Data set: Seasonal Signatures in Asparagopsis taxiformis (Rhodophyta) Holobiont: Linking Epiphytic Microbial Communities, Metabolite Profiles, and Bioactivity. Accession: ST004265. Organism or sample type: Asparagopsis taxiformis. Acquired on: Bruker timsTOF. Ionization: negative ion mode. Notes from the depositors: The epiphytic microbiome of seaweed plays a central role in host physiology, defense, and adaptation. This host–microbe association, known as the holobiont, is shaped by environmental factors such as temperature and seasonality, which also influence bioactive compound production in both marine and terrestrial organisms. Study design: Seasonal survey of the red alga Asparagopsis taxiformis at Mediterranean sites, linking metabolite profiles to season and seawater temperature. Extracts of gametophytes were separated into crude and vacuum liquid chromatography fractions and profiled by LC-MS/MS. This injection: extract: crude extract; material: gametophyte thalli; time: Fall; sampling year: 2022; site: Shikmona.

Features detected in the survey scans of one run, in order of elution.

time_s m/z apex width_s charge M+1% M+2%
26 253.0933 3.2e5 15 - - -
26 141.0171 2.0e5 7 - - -
26 177.8697 1.7e4 9 - - -
26 146.0462 1.5e4 11 - - -
26 274.8227 8.9e3 9 - - -
26 276.8202 8.9e3 7 - - -
26 128.0356 7.3e3 11 - - -
26 102.0563 5.7e3 9 - - -
28 138.8753 2.0e5 9 - - -
28 136.8777 1.5e5 9 - - -
28 218.7893 1.3e5 6 1 12 79
28 264.7369 9.2e4 6 1 11 41
28 262.7391 8.5e4 6 - - -
28 201.8587 6.6e4 6 - - -
28 245.8085 6.2e4 6 - - -
28 216.7915 5.6e4 6 - - -
28 140.8727 4.9e4 7 - - -
28 199.8608 4.4e4 6 - - -
28 152.9368 4.1e4 9 1 15 96
28 243.8105 3.2e4 6 - - -
28 222.7846 3.0e4 6 - - -
28 260.7410 3.0e4 6 - - -
28 160.8432 2.3e4 6 - - -
28 282.7359 2.3e4 6 - - -
28 446.5980 2.2e4 6 - - -
28 402.6488 2.1e4 6 - - -
28 386.6417 2.1e4 6 - - -
28 238.7861 2.1e4 6 - - -
28 448.5964 1.9e4 6 - - -
28 344.6902 1.8e4 6 - - -
28 294.9490 1.8e4 9 1 28 81
28 342.6924 1.6e4 6 - - -
28 400.6511 1.5e4 6 - - -
28 444.6005 1.4e4 6 - - -
28 438.9229 1.4e4 7 - - -
28 298.7426 1.4e4 6 - - -
28 223.0204 1.4e4 7 - - -
28 162.8411 1.3e4 6 - - -
28 200.8655 1.3e4 7 - - -
28 194.8363 1.3e4 6 - - -
28 201.9912 1.3e4 6 - - -
28 300.7403 1.2e4 6 - - -
28 322.6953 1.2e4 6 - - -
28 199.9931 1.1e4 6 - - -
28 258.9847 1.1e4 9 - - -
28 356.7021 1.1e4 7 - - -
28 178.8342 1.0e4 6 - - -
28 358.6990 1.0e4 6 - - -
28 276.7485 1.0e4 6 - - -
28 278.7457 8.9e3 6 - - -
28 320.6975 8.6e3 6 - - -
28 179.8679 8.5e3 9 - - -
28 228.8974 8.4e3 7 - - -
28 132.8866 8.0e3 6 - - -
28 219.0145 7.8e3 7 - - -
28 198.8688 7.8e3 7 - - -
28 198.9759 7.7e3 6 - - -
28 226.9002 7.0e3 7 - - -
28 198.7989 6.7e3 7 - - -
28 179.9551 6.4e3 7 - - -
28 398.6537 6.4e3 7 - - -
28 201.0048 6.3e3 7 - - -
28 305.0238 6.3e3 7 - - -
28 260.9818 5.3e3 9 - - -
28 280.9789 5.1e3 7 - - -
28 134.9250 5.1e3 7 - - -
28 296.6887 5.0e3 9 - - -
28 200.7972 4.5e3 7 - - -
28 324.7561 4.4e3 7 - - -
28 298.6864 4.1e3 13 - - -
28 142.9173 4.0e3 13 - - -
28 340.9872 3.8e3 9 - - -
30 182.8251 6.6e5 7 - - -
30 174.8410 5.2e5 9 1 2 9
30 180.8272 3.5e5 7 - - -
30 184.8230 3.3e5 7 - - -
30 124.9916 1.0e5 11 1 2 5
30 128.8932 8.4e4 7 - - -
30 289.0703 8.1e4 7 1 10 33
30 333.0196 8.0e4 9 1 10 106
30 198.8841 6.4e4 9 1 14 37
30 196.8864 4.7e4 9 1 13 -
30 160.9221 3.9e4 9 - - -
30 242.8339 3.9e4 9 1 13 61
30 162.9202 3.7e4 9 - - -
30 340.8961 3.4e4 9 1 33 45
30 436.9254 2.8e4 7 - - -
30 130.8899 2.6e4 7 - - -
30 384.8454 2.3e4 7 1 38 76
30 338.8985 2.2e4 9 - - -
30 163.8967 1.9e4 7 - - -
30 240.8360 1.8e4 9 - - -
30 165.8947 1.8e4 7 - - -
30 392.9751 1.8e4 7 - - -
30 110.9759 1.8e4 7 - - -
30 156.9293 1.7e4 9 - - -
30 390.9776 1.4e4 7 - - -
30 434.9273 1.4e4 7 - - -
30 360.8011 1.2e4 5 - - -
30 170.8865 1.2e4 9 - - -
30 316.8511 1.2e4 7 - - -
30 298.9427 1.1e4 7 - - -
30 382.8475 1.1e4 5 - - -
30 362.7987 1.0e4 5 - - -
30 126.9364 1.0e4 9 - - -
30 320.7394 9.9e3 5 - - -
30 318.7410 9.6e3 5 - - -
30 103.0038 8.4e3 9 - - -
30 344.7805 7.2e3 5 - - -
30 346.7783 6.9e3 7 - - -
30 304.9321 6.7e3 11 - - -
30 300.9397 6.7e3 7 - - -
30 300.7909 6.5e3 7 - - -
30 347.0310 6.4e3 11 - - -
30 298.8052 6.4e3 7 - - -
30 152.0388 5.9e3 9 - - -
30 302.9343 5.8e3 9 - - -
30 496.8696 5.6e3 5 - - -
30 212.8643 5.0e3 9 - - -
30 346.7386 5.0e3 7 - - -
30 304.7864 4.6e3 11 - - -
30 124.0075 4.4e3 9 - - -
30 447.0355 4.2e3 9 - - -
30 499.0886 4.2e3 7 - - -
30 272.9014 3.7e3 7 - - -
30 256.8143 3.7e3 9 - - -
30 236.9362 3.7e3 9 - - -
30 280.8873 3.6e3 7 - - -
32 172.8431 1.0e6 7 - - -
32 170.8451 5.0e5 7 - - -
32 218.8314 4.1e5 7 - - -
32 220.8295 3.1e5 7 - - -
32 216.8332 1.8e5 7 - - -
32 214.8353 9.6e4 7 - - -
32 262.8215 6.6e4 7 - - -
32 264.8196 6.3e4 7 - - -
32 176.9813 6.3e4 11 1 16 46
32 266.8178 5.2e4 7 - - -
32 222.9288 3.6e4 11 1 16 12
32 334.7263 3.3e4 11 - - -
32 332.7284 3.0e4 11 - - -
32 364.9408 1.8e4 11 1 35 28
32 362.9425 1.5e4 11 1 30 -
32 146.9493 1.3e4 7 - - -
32 311.0400 1.1e4 11 1 27 42
32 417.0869 1.1e4 11 1 25 -
32 310.8080 1.0e4 7 - - -
32 356.9878 9.5e3 7 - - -
32 178.9509 8.6e3 11 - - -
32 228.8334 8.3e3 6 - - -
32 354.9894 8.1e3 7 - - -
32 302.7887 6.6e3 9 - - -
32 477.0963 5.9e3 7 - - -
32 297.1191 5.0e3 7 - - -
32 258.8118 5.0e3 9 - - -
32 342.8349 5.0e3 7 - - -
32 414.9463 4.9e3 7 - - -
32 507.0444 4.5e3 11 - - -
32 358.8443 4.4e3 11 - - -
32 200.8237 4.3e3 9 - - -
32 230.8313 4.0e3 7 - - -
32 393.0427 3.8e3 9 - - -
32 322.9884 3.7e3 9 - - -
32 208.9111 3.6e3 7 - - -
32 436.9918 3.5e3 9 - - -
32 184.8660 3.5e3 9 - - -
34 286.7400 8.8e5 7 - - -
34 284.7421 4.6e5 7 - - -
34 288.7380 4.3e5 7 - - -
34 242.7903 2.1e5 7 - - -
34 240.7924 1.6e5 7 - - -
34 244.7877 5.1e4 7 - - -
34 264.8370 3.3e4 7 - - -
34 266.8350 3.3e4 7 - - -
34 244.9319 3.3e4 6 - - -
34 134.9856 3.1e4 11 - - -
34 335.0841 2.6e4 11 1 27 19
34 196.8429 2.5e4 6 - - -
34 318.9932 2.2e4 11 1 34 60
34 198.8401 1.7e4 6 - - -
34 192.9588 1.2e4 9 - - -
34 136.9826 1.1e4 11 - - -
34 276.9826 1.1e4 9 - - -
34 236.9085 1.0e4 11 - - -
34 298.8856 9.8e3 9 1 31 58
34 134.9705 8.0e3 9 - - -
34 238.9064 7.6e3 13 - - -
34 296.8876 6.9e3 9 - - -
34 320.9319 6.8e3 9 - - -
34 334.9709 6.7e3 9 - - -
34 425.0408 6.0e3 13 1 39 44
34 156.8733 5.9e3 11 - - -
34 278.9803 5.8e3 13 - - -
34 180.9179 5.6e3 9 - - -
34 200.8380 5.5e3 14 - - -
34 154.8761 5.2e3 9 - - -
34 252.9382 5.1e3 9 - - -
34 178.9199 5.0e3 7 - - -
34 254.9348 4.7e3 11 - - -
34 170.9789 4.2e3 9 - - -
